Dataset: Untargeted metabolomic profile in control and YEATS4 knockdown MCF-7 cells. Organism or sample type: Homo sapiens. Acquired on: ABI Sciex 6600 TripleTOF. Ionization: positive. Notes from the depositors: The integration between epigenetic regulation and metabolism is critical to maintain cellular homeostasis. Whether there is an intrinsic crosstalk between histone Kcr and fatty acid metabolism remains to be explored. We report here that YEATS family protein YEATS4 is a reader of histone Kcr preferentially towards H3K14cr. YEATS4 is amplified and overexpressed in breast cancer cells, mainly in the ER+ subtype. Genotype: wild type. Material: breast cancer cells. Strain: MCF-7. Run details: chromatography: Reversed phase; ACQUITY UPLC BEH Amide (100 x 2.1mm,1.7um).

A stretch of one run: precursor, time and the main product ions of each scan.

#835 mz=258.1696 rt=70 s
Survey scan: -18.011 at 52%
MZ & Rel. Int. \\
70.0666 & 100 \\
144.0867 & 17 \\
45.0353 & 2 \\
57.0702 & 2 \\
77.0409 & 2 \\
89.0579 & 2 \\
91.0530 & 2 \\
115.0875 & 2 \\
117.0725 & 2 \\
130.0723 & 2 \\
180.0742 & 2 \\
243.0937 & 2 \\

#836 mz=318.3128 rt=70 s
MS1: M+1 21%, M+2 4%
MZ & Rel. Int. \\
256.2745 & 100 \\
318.3128 & 75 \\
88.0765 & 21 \\
102.0959 & 13 \\
300.2989 & 11 \\
70.0666 & 7 \\
57.0702 & 3 \\
71.0867 & 3 \\
212.2470 & 3 \\
132.1045 & 2 \\
43.0581 & 1 \\
61.0287 & 1 \\
147.0830 & 1 \\
150.1170 & 1 \\
230.2565 & 1 \\
240.2774 & 1 \\
274.2816 & 1 \\
282.2735 & 1 \\

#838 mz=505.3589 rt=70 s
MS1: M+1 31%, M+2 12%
MZ & Rel. Int. \\
130.0899 & 100 \\
376.2737 & 10 \\
70.0678 & 8 \\
98.9887 & 4 \\
159.1352 & 4 \\
125.8752 & 2 \\
134.0483 & 2 \\
138.9162 & 2 \\
150.0550 & 2 \\
160.0211 & 2 \\
161.0503 & 2 \\
171.0034 & 2 \\
185.1601 & 2 \\
194.0887 & 2 \\
218.8744 & 2 \\
223.7940 & 2 \\
227.1959 & 2 \\
239.1481 & 2 \\
245.8293 & 2 \\
255.1217 & 2 \\
263.1025 & 2 \\
266.9439 & 2 \\
271.7019 & 2 \\
277.1917 & 2 \\
279.0738 & 2 \\
293.1695 & 2 \\
295.0977 & 2 \\
296.7998 & 2 \\
307.7284 & 2 \\
308.7227 & 2 \\
328.9768 & 2 \\
358.2570 & 2 \\
380.8620 & 2 \\
383.7583 & 2 \\
387.8160 & 2 \\
391.1637 & 2 \\

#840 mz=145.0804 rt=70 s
MZ & Rel. Int. \\
62.9294 & 100 \\
118.0691 & 29 \\
91.0557 & 18 \\
103.9602 & 18 \\
131.9688 & 18 \\
44.0523 & 12 \\
67.0563 & 12 \\
68.0520 & 12 \\
117.0588 & 12 \\
40.9847 & 6 \\
45.0372 & 6 \\
56.0492 & 6 \\
57.0733 & 6 \\
61.9732 & 6 \\
69.0737 & 6 \\
81.0173 & 6 \\
82.0744 & 6 \\
85.0807 & 6 \\
116.0589 & 6 \\
128.0510 & 6 \\
129.0532 & 6 \\
139.0039 & 6 \\
42.0341 & 5 \\
46.0434 & 5 \\
50.0014 & 5 \\
50.9410 & 5 \\
55.8914 & 5 \\
60.0271 & 5 \\
114.1081 & 5 \\
115.0513 & 5 \\
119.9179 & 5 \\
120.1412 & 5 \\
120.8616 & 5 \\
121.8649 & 5 \\
122.1194 & 5 \\
123.8416 & 5 \\

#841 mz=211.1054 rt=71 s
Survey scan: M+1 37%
MZ & Rel. Int. \\
211.1060 & 100 \\
194.0769 & 11 \\
134.0646 & 9 \\
184.0926 & 7 \\
70.0654 & 4 \\
148.0458 & 4 \\
152.0793 & 4 \\
161.0788 & 4 \\
166.0538 & 4 \\
183.0852 & 4 \\
43.0166 & 2 \\
60.0533 & 2 \\
77.0421 & 2 \\
82.9233 & 2 \\
90.1220 & 2 \\
93.0363 & 2 \\
95.0876 & 2 \\
98.9887 & 2 \\
105.0247 & 2 \\
108.0871 & 2 \\
109.0639 & 2 \\
115.0543 & 2 \\
118.0737 & 2 \\
122.0682 & 2 \\
133.0543 & 2 \\
140.0464 & 2 \\
143.0762 & 2 \\
145.0380 & 2 \\
146.0654 & 2 \\
162.0881 & 2 \\
167.0658 & 2 \\
168.0810 & 2 \\
182.0807 & 2 \\
188.8538 & 2 \\
193.0719 & 2 \\
195.0865 & 2 \\

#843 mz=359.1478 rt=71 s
MZ & Rel. Int. \\
243.0979 & 100 \\
285.1068 & 89 \\
73.0324 & 60 \\
71.0499 & 45 \\
89.0618 & 45 \\
117.0542 & 45 \\
99.0474 & 30 \\
214.0978 & 30 \\
225.1225 & 30 \\
240.1096 & 30 \\
242.1042 & 30 \\
133.0657 & 15 \\
136.0440 & 15 \\
139.8802 & 15 \\
140.1163 & 15 \\
149.1199 & 15 \\
150.1961 & 15 \\
152.8238 & 15 \\
157.1698 & 15 \\
160.0566 & 15 \\
172.0635 & 15 \\
177.0956 & 15 \\
185.1008 & 15 \\
192.0228 & 15 \\
192.1474 & 15 \\
194.9707 & 15 \\
200.0824 & 15 \\
216.0702 & 15 \\
217.9189 & 15 \\
219.1551 & 15 \\
229.7918 & 15 \\
232.8076 & 15 \\
233.0693 & 15 \\
249.2032 & 15 \\
255.1395 & 15 \\
260.0862 & 15 \\

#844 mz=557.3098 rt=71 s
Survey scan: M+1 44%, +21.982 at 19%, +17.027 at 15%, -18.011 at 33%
MZ & Rel. Int. \\
385.2932 & 100 \\
311.2514 & 33 \\
129.0564 & 20 \\
229.0510 & 20 \\
107.0915 & 13 \\
131.0888 & 13 \\
133.0884 & 13 \\
159.1192 & 13 \\
173.0271 & 13 \\
176.2027 & 13 \\
197.1452 & 13 \\
199.1551 & 13 \\
237.1744 & 13 \\
257.2134 & 13 \\
293.2440 & 13 \\
456.3737 & 13 \\
133.8417 & 7 \\
136.1473 & 7 \\
143.0779 & 7 \\
147.0761 & 7 \\
155.0189 & 7 \\
157.1064 & 7 \\
163.1257 & 7 \\
168.9603 & 7 \\
169.1010 & 7 \\
171.1044 & 7 \\
175.1150 & 7 \\
185.1294 & 7 \\
187.1254 & 7 \\
222.1445 & 7 \\
222.7775 & 7 \\
225.1857 & 7 \\
225.7513 & 7 \\
266.0949 & 7 \\
282.1294 & 7 \\
294.3159 & 7 \\

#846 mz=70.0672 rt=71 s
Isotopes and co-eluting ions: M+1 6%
MZ & Rel. Int. \\
70.0666 & 100 \\
42.0369 & 20 \\
43.0553 & 20 \\
44.0504 & 20 \\
50.1158 & 20 \\
51.9014 & 17 \\
52.3051 & 17 \\
52.9545 & 17 \\
53.3346 & 17 \\
53.9409 & 17 \\
54.5339 & 17 \\
55.2722 & 17 \\
57.6086 & 17 \\
58.0864 & 17 \\
59.5956 & 17 \\
60.4339 & 17 \\
61.8394 & 17 \\
62.0606 & 17 \\
62.5465 & 17 \\
62.6666 & 17 \\
63.3359 & 17 \\
64.9034 & 17 \\
65.2458 & 17 \\
66.8114 & 17 \\
67.2371 & 17 \\

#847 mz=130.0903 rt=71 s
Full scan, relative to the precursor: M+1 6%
MZ & Rel. Int. \\
70.0666 & 100 \\
43.0562 & 1 \\

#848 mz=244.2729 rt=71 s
MZ & Rel. Int. \\
70.0666 & 100 \\
130.0690 & 13 \\
58.0661 & 12 \\
244.2717 & 10 \\
57.0723 & 4 \\
77.0396 & 4 \\
43.0544 & 2 \\
71.0879 & 2 \\
76.0744 & 2 \\
144.0732 & 2 \\
44.0504 & 1 \\
72.0831 & 1 \\
73.0300 & 1 \\
74.0266 & 1 \\
86.9917 & 1 \\
103.0623 & 1 \\
121.1012 & 1 \\
127.0526 & 1 \\
128.0478 & 1 \\
132.0398 & 1 \\
136.0391 & 1 \\
143.0410 & 1 \\
144.8248 & 1 \\
146.9790 & 1 \\
148.1142 & 1 \\
149.1439 & 1 \\
149.9723 & 1 \\
150.9048 & 1 \\
162.0219 & 1 \\
165.1567 & 1 \\
168.1192 & 1 \\
173.1344 & 1 \\
177.9251 & 1 \\
181.0259 & 1 \\
184.2089 & 1 \\
186.2344 & 1 \\

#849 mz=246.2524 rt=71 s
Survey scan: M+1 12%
MZ & Rel. Int. \\
246.2503 & 100 \\
70.0654 & 53 \\
88.0804 & 37 \\
106.0874 & 37 \\
57.0755 & 28 \\
136.0653 & 28 \\
228.2413 & 28 \\
56.0502 & 18 \\
58.9983 & 18 \\
71.0831 & 18 \\
81.0729 & 18 \\
87.0271 & 18 \\
102.0944 & 18 \\
142.1632 & 18 \\
200.1539 & 18 \\
42.0341 & 9 \\
43.0608 & 9 \\
44.0486 & 9 \\
55.0541 & 9 \\
58.0618 & 9 \\
67.0575 & 9 \\
68.0509 & 9 \\
69.0702 & 9 \\
76.0254 & 9 \\
83.0833 & 9 \\
85.1067 & 9 \\
91.0610 & 9 \\
109.0536 & 9 \\
116.0423 & 9 \\
117.9180 & 9 \\
124.1139 & 9 \\
157.1064 & 9 \\
165.0664 & 9 \\
183.1252 & 9 \\
244.2782 & 9 \\
45.0334 & 8 \\

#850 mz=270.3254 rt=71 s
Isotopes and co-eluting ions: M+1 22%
MZ & Rel. Int. \\
270.3252 & 100 \\
46.0644 & 14 \\
171.0915 & 14 \\
180.1100 & 14 \\
199.0837 & 14 \\
214.0505 & 14 \\
246.2503 & 14 \\
57.0723 & 7 \\
59.0242 & 7 \\
71.0890 & 7 \\
86.0583 & 7 \\
88.0791 & 7 \\
103.0766 & 7 \\
106.0672 & 7 \\
109.0418 & 7 \\
131.1338 & 7 \\
134.0597 & 7 \\
136.0670 & 7 \\
138.0726 & 7 \\
156.8898 & 7 \\
166.1805 & 7 \\
197.0919 & 7 \\
201.0636 & 7 \\
202.0333 & 7 \\
208.1130 & 7 \\
224.0610 & 7 \\
228.2392 & 7 \\
234.1476 & 7 \\
177.1648 & 6 \\
177.7901 & 6 \\
178.0338 & 6 \\
178.9219 & 6 \\
196.1007 & 6 \\
198.0737 & 6 \\
200.8465 & 6 \\
202.1372 & 6 \\

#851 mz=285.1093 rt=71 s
MZ & Rel. Int. \\
214.1039 & 100 \\
285.1068 & 94 \\
242.1085 & 86 \\
69.0352 & 43 \\
171.0989 & 43 \\
268.1023 & 43 \\
45.0343 & 29 \\
67.0552 & 29 \\
97.0117 & 29 \\
158.0873 & 29 \\
267.0862 & 29 \\
57.0351 & 14 \\
79.8803 & 14 \\
83.0500 & 14 \\
93.0702 & 14 \\
95.0616 & 14 \\
96.0452 & 14 \\
100.0711 & 14 \\
131.0759 & 14 \\
131.8800 & 14 \\
135.0802 & 14 \\
139.0752 & 14 \\
142.0594 & 14 \\
151.0637 & 14 \\
152.9367 & 14 \\
154.0493 & 14 \\
156.0706 & 14 \\
160.8969 & 14 \\
163.0844 & 14 \\
168.0646 & 14 \\
177.2059 & 14 \\
181.9062 & 14 \\
185.1352 & 14 \\
186.1117 & 14 \\
196.0830 & 14 \\
210.1963 & 14 \\

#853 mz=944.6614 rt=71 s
MZ & Rel. Int. \\
184.0792 & 100 \\
678.5349 & 80 \\
944.6483 & 18 \\
676.4462 & 6 \\
77.1050 & 2 \\
111.9892 & 2 \\
124.8367 & 2 \\
208.1921 & 2 \\
228.8554 & 2 \\
268.0678 & 2 \\
282.1176 & 2 \\
282.3442 & 2 \\
294.8563 & 2 \\
304.1297 & 2 \\
350.8896 & 2 \\
363.9612 & 2 \\
373.2944 & 2 \\
390.0387 & 2 \\
396.3646 & 2 \\
397.2156 & 2 \\
417.3914 & 2 \\
457.0014 & 2 \\
468.3372 & 2 \\
497.2747 & 2 \\
514.9955 & 2 \\
522.1194 & 2 \\
532.2806 & 2 \\
551.6914 & 2 \\
552.2428 & 2 \\
590.8860 & 2 \\
634.4096 & 2 \\
642.6734 & 2 \\
648.3757 & 2 \\
663.4999 & 2 \\
664.9922 & 2 \\
672.5371 & 2 \\

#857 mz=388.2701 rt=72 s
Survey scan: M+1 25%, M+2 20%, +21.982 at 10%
MZ & Rel. Int. \\
129.0581 & 100 \\
133.0885 & 39 \\
89.0606 & 23 \\
71.0867 & 21 \\
111.0454 & 17 \\
45.0363 & 12 \\
101.0633 & 12 \\
261.0392 & 12 \\
48.9133 & 8 \\
57.0723 & 8 \\
355.0908 & 8 \\
43.0562 & 4 \\
61.9832 & 4 \\
67.9316 & 4 \\
82.0796 & 4 \\
87.0508 & 4 \\
89.9247 & 4 \\
95.0891 & 4 \\
97.0893 & 4 \\
124.0592 & 4 \\
131.0712 & 4 \\
141.0779 & 4 \\
144.0901 & 4 \\
147.0575 & 4 \\
151.0863 & 4 \\
177.1294 & 4 \\
181.0677 & 4 \\
195.0219 & 4 \\
203.1216 & 4 \\
217.1625 & 4 \\
255.0387 & 4 \\
274.1282 & 4 \\
278.9354 & 4 \\
283.1810 & 4 \\
340.2883 & 4 \\
370.2976 & 4 \\

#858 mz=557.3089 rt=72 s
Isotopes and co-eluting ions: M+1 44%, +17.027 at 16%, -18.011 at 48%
MZ & Rel. Int. \\
385.2824 & 100 \\
173.0254 & 33 \\
57.0702 & 16 \\
81.0692 & 16 \\
98.9860 & 16 \\
107.0567 & 16 \\
111.0469 & 16 \\
119.0869 & 16 \\
129.0581 & 16 \\
145.1041 & 16 \\
159.1282 & 16 \\
247.0694 & 16 \\
293.2419 & 16 \\
311.2567 & 16 \\
526.4124 & 16 \\
79.0572 & 8 \\
83.0552 & 8 \\
89.0592 & 8 \\
90.0647 & 8 \\
131.0969 & 8 \\
133.0869 & 8 \\
155.0120 & 8 \\
161.1431 & 8 \\
171.1192 & 8 \\
183.0150 & 8 \\
197.7713 & 8 \\
201.1654 & 8 \\
213.2249 & 8 \\
226.8762 & 8 \\
227.1790 & 8 \\
228.1566 & 8 \\
237.1703 & 8 \\
251.1886 & 8 \\
253.2576 & 8 \\
253.9715 & 8 \\
269.2428 & 8 \\

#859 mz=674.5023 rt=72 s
MZ & Rel. Int. \\
184.0832 & 100 \\
674.5109 & 59 \\
385.2990 & 23 \\
533.4749 & 23 \\
86.1001 & 12 \\
133.0901 & 12 \\
145.0669 & 12 \\
180.1573 & 12 \\
227.1282 & 12 \\
265.9759 & 12 \\
278.7101 & 12 \\
280.7174 & 12 \\
286.0807 & 12 \\
293.1721 & 12 \\
306.8294 & 12 \\
357.2710 & 12 \\
358.8213 & 12 \\
367.6709 & 12 \\
376.0531 & 12 \\
408.2403 & 12 \\
429.8584 & 12 \\
449.4652 & 12 \\
465.0010 & 12 \\
472.8191 & 12 \\
479.8830 & 12 \\
486.6985 & 12 \\
505.9688 & 12 \\
519.4642 & 12 \\
546.9224 & 12 \\
552.3853 & 12 \\
554.7859 & 12 \\
569.8992 & 12 \\
590.2410 & 12 \\
646.4131 & 12 \\
484.4131 & 10 \\
484.9050 & 10 \\

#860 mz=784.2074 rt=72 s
MZ & Rel. Int. \\
184.0794 & 100 \\
185.0818 & 6 \\
86.0975 & 2 \\
186.0812 & 2 \\
125.0033 & 1 \\

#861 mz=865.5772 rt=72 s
MZ & Rel. Int. \\
784.6182 & 100 \\
184.0794 & 41 \\
783.6028 & 5 \\
185.0780 & 3 \\
186.0831 & 3 \\
203.2157 & 2 \\
435.3801 & 2 \\
522.3767 & 2 \\
724.5337 & 2 \\
740.0194 & 2 \\
782.1990 & 2 \\
784.2915 & 2 \\
806.5425 & 2 \\
808.6113 & 2 \\
816.7924 & 2 \\
829.5946 & 2 \\
847.6071 & 2 \\

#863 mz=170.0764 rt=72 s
MZ & Rel. Int. \\
170.0785 & 100 \\
143.0629 & 57 \\
93.0608 & 56 \\
153.0481 & 41 \\
116.0545 & 28 \\
128.0527 & 22 \\
92.0549 & 17 \\
69.0703 & 11 \\
89.0380 & 11 \\
44.0477 & 6 \\
56.0534 & 6 \\
60.9991 & 6 \\
65.0440 & 6 \\
65.9048 & 6 \\
68.0532 & 6 \\
72.0271 & 6 \\
83.0526 & 6 \\
86.0584 & 6 \\
97.0686 & 6 \\
99.0433 & 6 \\
107.0552 & 6 \\
110.0657 & 6 \\
115.0484 & 6 \\
125.0221 & 6 \\
141.0679 & 6 \\
142.0561 & 6 \\
147.8613 & 6 \\
152.0639 & 6 \\
154.0477 & 6 \\
155.0943 & 6 \\
165.1587 & 6 \\
166.8426 & 6 \\
168.0829 & 6 \\
117.0665 & 5 \\
120.8957 & 5 \\
122.1351 & 5 \\

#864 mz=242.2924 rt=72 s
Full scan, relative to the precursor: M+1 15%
MZ & Rel. Int. \\
242.2946 & 100 \\
46.0663 & 19 \\
57.0691 & 19 \\
71.0903 & 19 \\
84.0495 & 19 \\
142.1583 & 19 \\
150.1429 & 19 \\
43.0562 & 10 \\
55.0552 & 10 \\
62.0407 & 10 \\
69.0504 & 10 \\
75.0446 & 10 \\
81.0730 & 10 \\
91.0584 & 10 \\
95.0836 & 10 \\
107.1163 & 10 \\
116.0575 & 10 \\
143.0915 & 10 \\
155.0138 & 10 \\
170.0730 & 10 \\
184.2167 & 10 \\
185.0569 & 10 \\
197.0861 & 10 \\
200.0587 & 10 \\
211.0388 & 10 \\
212.2410 & 10 \\
216.9286 & 10 \\
225.0826 & 10 \\
159.0626 & 8 \\
159.8061 & 8 \\
163.0828 & 8 \\
164.1812 & 8 \\
165.0304 & 8 \\
166.1209 & 8 \\
168.0428 & 8 \\
175.1393 & 8 \\

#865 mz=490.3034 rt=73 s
MZ & Rel. Int. \\
87.0442 & 100 \\
89.0619 & 100 \\
131.0744 & 67 \\
133.0869 & 67 \\
327.2281 & 67 \\
45.9595 & 33 \\
52.9607 & 33 \\
60.0326 & 33 \\
111.9967 & 33 \\
113.0582 & 33 \\
136.0441 & 33 \\
137.0245 & 33 \\
152.1887 & 33 \\
156.9797 & 33 \\
175.1077 & 33 \\
177.1200 & 33 \\
184.1747 & 33 \\
199.1216 & 33 \\
219.1220 & 33 \\
221.1445 & 33 \\
229.1618 & 33 \\
233.9005 & 33 \\
239.1178 & 33 \\
261.1436 & 33 \\
263.1597 & 33 \\
277.2480 & 33 \\
283.1976 & 33 \\
297.7498 & 33 \\
308.1774 & 33 \\
313.9701 & 33 \\
331.0551 & 33 \\
354.1989 & 33 \\
354.3311 & 33 \\
361.2266 & 33 \\
401.2905 & 33 \\
417.5066 & 33 \\

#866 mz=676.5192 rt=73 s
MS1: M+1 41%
MZ & Rel. Int. \\
184.0794 & 100 \\
676.5162 & 37 \\
86.0988 & 3 \\
535.5089 & 2 \\
658.4277 & 2 \\
125.0033 & 1 \\
440.3028 & 1 \\
515.6245 & 1 \\

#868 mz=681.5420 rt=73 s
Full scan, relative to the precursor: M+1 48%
MZ & Rel. Int. \\
678.5391 & 100 \\
184.0794 & 50 \\
681.5480 & 19 \\
185.0875 & 6 \\
186.0850 & 6 \\
664.5000 & 6 \\
57.9719 & 3 \\
187.0928 & 3 \\
468.8730 & 3 \\
608.4341 & 3 \\
63.9739 & 1 \\
104.1080 & 1 \\
108.0916 & 1 \\
121.9938 & 1 \\
132.0916 & 1 \\
133.0852 & 1 \\
154.0599 & 1 \\
160.8115 & 1 \\
185.8933 & 1 \\
191.1029 & 1 \\
314.1295 & 1 \\
315.7256 & 1 \\
344.3263 & 1 \\
360.7006 & 1 \\
402.9419 & 1 \\
433.7278 & 1 \\
439.5305 & 1 \\
450.3267 & 1 \\
461.3142 & 1 \\
486.4381 & 1 \\
487.1668 & 1 \\
495.9128 & 1 \\
501.8423 & 1 \\
525.4552 & 1 \\
539.3958 & 1 \\
551.3783 & 1 \\

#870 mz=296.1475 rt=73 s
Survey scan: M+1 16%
MZ & Rel. Int. \\
164.0982 & 100 \\
149.0272 & 17 \\
150.0807 & 17 \\
59.0501 & 10 \\
136.0653 & 7 \\
87.0494 & 5 \\
115.0437 & 5 \\
129.9088 & 5 \\
296.1463 & 5 \\
43.0166 & 2 \\
57.0266 & 2 \\
60.9463 & 2 \\
67.0540 & 2 \\
68.0845 & 2 \\
75.9874 & 2 \\
85.0678 & 2 \\
97.9622 & 2 \\
102.0660 & 2 \\
103.0223 & 2 \\
106.8778 & 2 \\
125.0708 & 2 \\
128.1098 & 2 \\
133.0527 & 2 \\
135.0149 & 2 \\
137.0688 & 2 \\
140.0681 & 2 \\
147.0914 & 2 \\
157.9142 & 2 \\
177.0488 & 2 \\
178.8448 & 2 \\
188.9117 & 2 \\
190.0744 & 2 \\
194.0515 & 2 \\
195.1572 & 2 \\
199.2166 & 2 \\
236.0201 & 2 \\

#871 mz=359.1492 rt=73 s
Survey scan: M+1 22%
MZ & Rel. Int. \\
117.0542 & 100 \\
285.1115 & 100 \\
243.1023 & 80 \\
73.0312 & 60 \\
71.0511 & 40 \\
150.0807 & 40 \\
164.1018 & 40 \\
172.0967 & 40 \\
242.1020 & 40 \\
248.0841 & 40 \\
359.1512 & 40 \\
43.0202 & 20 \\
57.0340 & 20 \\
59.0490 & 20 \\
62.0052 & 20 \\
75.9959 & 20 \\
80.9958 & 20 \\
116.0513 & 20 \\
122.9626 & 20 \\
139.0536 & 20 \\
157.1222 & 20 \\
168.0063 & 20 \\
171.0566 & 20 \\
181.9707 & 20 \\
185.0243 & 20 \\
240.1053 & 20 \\
268.1069 & 20 \\
278.9398 & 20 \\
288.1141 & 20 \\
305.1427 & 20 \\
308.7399 & 20 \\
318.7592 & 20 \\
321.2203 & 20 \\
341.1907 & 20 \\
342.1103 & 20 \\
274.1535 & 17 \\

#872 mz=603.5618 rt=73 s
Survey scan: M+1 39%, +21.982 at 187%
MZ & Rel. Int. \\
265.2565 & 100 \\
399.1983 & 100 \\
43.0129 & 50 \\
64.0953 & 50 \\
78.9447 & 50 \\
105.9485 & 50 \\
107.0900 & 50 \\
111.1238 & 50 \\
118.0523 & 50 \\
119.8610 & 50 \\
122.9829 & 50 \\
123.1263 & 50 \\
130.0642 & 50 \\
135.0067 & 50 \\
135.1243 & 50 \\
137.1329 & 50 \\
181.1451 & 50 \\
209.1970 & 50 \\
243.1023 & 50 \\
245.7543 & 50 \\
247.2437 & 50 \\
265.9871 & 50 \\
283.7983 & 50 \\
301.0494 & 50 \\
304.8310 & 50 \\
312.3110 & 50 \\
327.9247 & 50 \\
365.6738 & 50 \\
405.7449 & 50 \\
415.9656 & 50 \\
453.0951 & 50 \\
463.1750 & 50 \\
465.1643 & 50 \\
467.2763 & 50 \\
485.5392 & 50 \\
493.7022 & 50 \\

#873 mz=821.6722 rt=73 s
MZ & Rel. Int. \\
184.0811 & 100 \\
185.0797 & 17 \\
680.5938 & 11 \\
762.4673 & 7 \\
803.5751 & 7 \\
186.0752 & 5 \\
507.8953 & 5 \\
619.4442 & 5 \\
649.5571 & 5 \\
679.5895 & 5 \\
722.4238 & 5 \\
758.6304 & 5 \\
772.5826 & 5 \\
804.5793 & 5 \\
819.0827 & 5 \\
162.1471 & 2 \\
162.8548 & 2 \\
169.9464 & 2 \\
189.1165 & 2 \\
191.9351 & 2 \\
197.8621 & 2 \\
230.0901 & 2 \\
262.0162 & 2 \\
282.1458 & 2 \\
368.0587 & 2 \\
368.9112 & 2 \\
369.4405 & 2 \\
371.4015 & 2 \\
404.3986 & 2 \\
405.0771 & 2 \\
423.2229 & 2 \\
436.3333 & 2 \\
539.9241 & 2 \\
603.5728 & 2 \\
675.4633 & 2 \\
676.4095 & 2 \\

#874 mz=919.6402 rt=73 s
MZ & Rel. Int. \\
919.6337 & 100 \\
821.6266 & 45 \\
184.0754 & 31 \\
747.5348 & 13 \\
864.6301 & 13 \\
875.9484 & 13 \\
901.6311 & 13 \\
176.1859 & 6 \\
185.8989 & 6 \\
187.0696 & 6 \\
199.2562 & 6 \\
202.8491 & 6 \\
222.7670 & 6 \\
228.0354 & 6 \\
230.2010 & 6 \\
236.7417 & 6 \\
257.8629 & 6 \\
368.0183 & 6 \\
368.6926 & 6 \\
371.2986 & 6 \\
376.2817 & 6 \\
432.8381 & 6 \\
436.3685 & 6 \\
455.7944 & 6 \\
479.3317 & 6 \\
480.2737 & 6 \\
485.3596 & 6 \\
589.5817 & 6 \\
609.9737 & 6 \\
616.6456 & 6 \\
626.5650 & 6 \\
636.9431 & 6 \\
637.9011 & 6 \\
646.5412 & 6 \\
649.4712 & 6 \\
651.3421 & 6 \\

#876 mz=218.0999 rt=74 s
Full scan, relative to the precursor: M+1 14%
MZ & Rel. Int. \\
145.0803 & 100 \\
147.0607 & 9 \\
118.0676 & 8 \\
91.0556 & 3 \\
157.0817 & 3 \\
173.0733 & 2 \\
130.0674 & 2 \\
58.9950 & 1 \\
128.0526 & 1 \\
74.0242 & 1 \\

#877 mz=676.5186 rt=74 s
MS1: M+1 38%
MZ & Rel. Int. \\
184.0773 & 100 \\
676.5156 & 40 \\
535.4856 & 4 \\
86.0975 & 3 \\

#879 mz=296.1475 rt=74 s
MZ & Rel. Int. \\
164.0966 & 100 \\
149.0291 & 14 \\
150.0878 & 12 \\
136.0671 & 8 \\
59.0501 & 4 \\
87.0469 & 4 \\
85.0264 & 3 \\
57.0331 & 2 \\
69.0353 & 2 \\
102.0604 & 2 \\
138.1323 & 2 \\
162.0919 & 2 \\
195.9258 & 2 \\

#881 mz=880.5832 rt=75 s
MZ & Rel. Int. \\
184.0813 & 100 \\
862.6487 & 46 \\
111.0455 & 30 \\
129.0566 & 30 \\
156.9410 & 30 \\
218.0935 & 30 \\
261.0665 & 30 \\
604.6650 & 30 \\
702.0480 & 30 \\
727.5748 & 30 \\
821.5149 & 30 \\
850.6255 & 30 \\
225.1544 & 16 \\
251.2243 & 16 \\
256.9276 & 16 \\
257.2160 & 16 \\
258.2629 & 16 \\
263.7460 & 16 \\
265.1606 & 16 \\
268.9524 & 16 \\
272.1679 & 16 \\
276.2614 & 16 \\
280.2867 & 16 \\
442.2957 & 16 \\
444.4234 & 16 \\
445.2148 & 16 \\
449.8319 & 16 \\
453.8798 & 16 \\
455.0362 & 16 \\
613.9934 & 16 \\
616.0742 & 16 \\
620.2672 & 16 \\
621.0829 & 16 \\
621.4017 & 16 \\
624.7168 & 16 \\
748.8235 & 16 \\

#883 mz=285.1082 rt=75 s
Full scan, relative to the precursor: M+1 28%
MZ & Rel. Int. \\
214.1062 & 100 \\
285.1094 & 76 \\
242.1001 & 51 \\
268.1026 & 31 \\
171.0954 & 25 \\
69.0376 & 12 \\
186.1157 & 12 \\
97.0118 & 9 \\
159.0963 & 9 \\
185.0952 & 9 \\
57.0723 & 6 \\
60.0816 & 6 \\
67.0553 & 6 \\
74.0073 & 6 \\
79.0573 & 6 \\
85.0666 & 6 \\
93.0717 & 6 \\
95.0905 & 6 \\
115.0604 & 6 \\
121.0673 & 6 \\
124.9672 & 6 \\
127.0765 & 6 \\
135.1212 & 6 \\
156.0672 & 6 \\
197.1079 & 6 \\
210.1925 & 6 \\
212.0855 & 6 \\
215.1934 & 6 \\
240.0816 & 6 \\
240.1883 & 6 \\
241.0712 & 6 \\
243.0938 & 6 \\
257.1100 & 6 \\
267.1003 & 6 \\
134.0533 & 3 \\
136.0671 & 3 \\

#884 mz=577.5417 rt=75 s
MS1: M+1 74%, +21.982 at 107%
MZ & Rel. Int. \\
577.5440 & 100 \\
239.2440 & 7 \\
81.0730 & 6 \\
83.0885 & 6 \\
95.0864 & 6 \\
109.1036 & 6 \\
388.3063 & 6 \\
57.9174 & 4 \\
67.0553 & 4 \\
89.0646 & 4 \\
97.1032 & 4 \\
113.0971 & 4 \\
121.1029 & 4 \\
127.1510 & 4 \\
135.1229 & 4 \\
184.0871 & 4 \\
265.2682 & 4 \\
345.7413 & 4 \\
403.2270 & 4 \\
522.6371 & 4 \\
180.8314 & 2 \\
185.0837 & 2 \\
187.1237 & 2 \\
232.8765 & 2 \\
238.0976 & 2 \\
239.8878 & 2 \\
242.1001 & 2 \\
247.2617 & 2 \\
252.0090 & 2 \\
253.0989 & 2 \\
258.8685 & 2 \\
263.3239 & 2 \\
268.1946 & 2 \\
269.2129 & 2 \\
274.3074 & 2 \\
276.8551 & 2 \\

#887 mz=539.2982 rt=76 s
MZ & Rel. Int. \\
282.0607 & 100 \\
284.0587 & 80 \\
283.0624 & 78 \\
418.0518 & 61 \\
311.2513 & 45 \\
147.0709 & 42 \\
281.0703 & 33 \\
385.2819 & 33 \\
417.0496 & 33 \\
506.1230 & 33 \\
148.0748 & 25 \\
223.0690 & 25 \\
293.2366 & 25 \\
344.0338 & 25 \\
105.0708 & 17 \\
149.0717 & 17 \\
155.0188 & 17 \\
163.1579 & 17 \\
175.1558 & 17 \\
195.1277 & 17 \\
213.1753 & 17 \\
218.0952 & 17 \\
221.1024 & 17 \\
222.0899 & 17 \\
237.1656 & 17 \\
269.2401 & 17 \\
299.0652 & 17 \\
301.0785 & 17 \\
328.9943 & 17 \\
367.3417 & 17 \\
416.0485 & 17 \\
419.2854 & 17 \\
159.1155 & 9 \\
162.1506 & 9 \\
164.0369 & 9 \\
177.1404 & 9 \\

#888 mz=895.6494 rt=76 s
MZ & Rel. Int. \\
184.0810 & 100 \\
877.6084 & 48 \\
840.6238 & 38 \\
822.5974 & 29 \\
111.8613 & 19 \\
245.9437 & 19 \\
282.0607 & 19 \\
368.0990 & 19 \\
626.8638 & 19 \\
647.5168 & 19 \\
727.5356 & 19 \\
740.5270 & 19 \\
754.5826 & 19 \\
806.5973 & 19 \\
847.6223 & 19 \\
859.5954 & 19 \\
165.0465 & 10 \\
165.1964 & 10 \\
168.0299 & 10 \\
185.9755 & 10 \\
244.1727 & 10 \\
283.0600 & 10 \\
283.2279 & 10 \\
314.1540 & 10 \\
316.2298 & 10 \\
319.2384 & 10 \\
322.0443 & 10 \\
323.3319 & 10 \\
326.9658 & 10 \\
403.9378 & 10 \\
406.8665 & 10 \\
491.3939 & 10 \\
498.3907 & 10 \\
581.4336 & 10 \\
586.9908 & 10 \\
599.4915 & 10 \\

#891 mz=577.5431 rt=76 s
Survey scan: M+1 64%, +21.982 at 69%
MZ & Rel. Int. \\
577.5464 & 100 \\
89.0644 & 10 \\
97.1031 & 10 \\
265.2678 & 10 \\
81.0704 & 7 \\
95.0862 & 7 \\
109.1049 & 7 \\
45.0362 & 5 \\
67.0563 & 5 \\
83.0871 & 5 \\
111.1193 & 5 \\
121.1073 & 5 \\
133.0899 & 5 \\
226.0617 & 5 \\
239.2414 & 5 \\
122.0184 & 2 \\
123.1231 & 2 \\
129.0595 & 2 \\
135.1194 & 2 \\
137.1066 & 2 \\
163.1508 & 2 \\
165.8346 & 2 \\
184.0867 & 2 \\
185.8643 & 2 \\
187.8700 & 2 \\
195.1866 & 2 \\
206.0178 & 2 \\
211.0875 & 2 \\
211.9746 & 2 \\
221.2425 & 2 \\
224.2124 & 2 \\
300.8444 & 2 \\
312.3481 & 2 \\
324.2043 & 2 \\
326.2065 & 2 \\
332.0757 & 2 \\

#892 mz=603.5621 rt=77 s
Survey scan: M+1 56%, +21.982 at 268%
MZ & Rel. Int. \\
265.2541 & 100 \\
59.0500 & 50 \\
83.0845 & 50 \\
95.0903 & 50 \\
121.1073 & 50 \\
135.1161 & 50 \\
247.2413 & 50 \\
248.2279 & 50 \\
254.1033 & 50 \\
321.2983 & 50 \\
577.5329 & 50 \\
142.9552 & 26 \\
148.0047 & 26 \\
149.0992 & 26 \\
162.0004 & 26 \\
163.1561 & 26 \\
172.8071 & 26 \\
177.1011 & 26 \\
188.9812 & 26 \\
189.1126 & 26 \\
193.1460 & 26 \\
200.7707 & 26 \\
202.0671 & 26 \\
226.8632 & 26 \\
263.1547 & 26 \\
319.8741 & 26 \\
323.3698 & 26 \\
334.3178 & 26 \\
334.7702 & 26 \\
336.0082 & 26 \\
418.3823 & 26 \\
426.1682 & 26 \\
428.3294 & 26 \\
431.9612 & 26 \\
473.6775 & 26 \\
483.0370 & 26 \\

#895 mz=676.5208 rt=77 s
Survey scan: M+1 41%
MZ & Rel. Int. \\
184.0790 & 100 \\
676.5223 & 38 \\
86.0974 & 3 \\
535.4949 & 1 \\
125.0046 & 1 \\
